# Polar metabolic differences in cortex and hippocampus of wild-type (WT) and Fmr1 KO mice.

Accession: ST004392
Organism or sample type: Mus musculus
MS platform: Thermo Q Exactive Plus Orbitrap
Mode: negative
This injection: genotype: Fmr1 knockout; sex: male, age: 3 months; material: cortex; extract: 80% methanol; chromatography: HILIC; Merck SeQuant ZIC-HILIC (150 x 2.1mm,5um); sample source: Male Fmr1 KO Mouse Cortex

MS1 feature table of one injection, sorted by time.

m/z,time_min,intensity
97.149,9.82,4.8e4
437.114,9.82,3.3e4
610.800,9.82,1.6e5
436.123,9.82,9.1e4
652.757,9.82,6.7e4
96.972,9.84,2.5e5
436.828,9.84,1.5e5
96.976,9.84,9.4e4
231.098,9.84,9.1e4
133.022,9.84,8.7e4
96.978,9.84,8.5e4
135.944,9.84,8.1e4
96.938,9.84,7.0e4
78.935,9.84,5.6e4
78.965,9.84,5.2e4
387.118,9.84,4.4e4
478.922,9.84,5.4e4
333.027,9.86,4.4e4
175.115,9.86,4.1e4
449.153,9.86,3.8e4
254.937,9.86,3.4e4
222.063,9.87,3.1e4
351.038,9.89,7.3e4
534.805,9.89,7.1e4
261.038,9.89,4.1e4
272.948,9.89,4.0e4
230.991,9.89,3.7e4
109.040,9.91,2.2e5
145.050,9.91,1.9e5
171.066,9.91,1.1e5
111.019,9.91,9.0e4
81.044,9.91,6.4e4
141.091,9.91,4.6e4
108.019,9.91,4.5e4
138.019,9.91,3.7e4
434.864,9.92,4.3e4
261.029,9.94,2.3e5
274.025,9.94,1.9e5
349.022,9.94,1.6e5
296.978,9.94,1.1e5
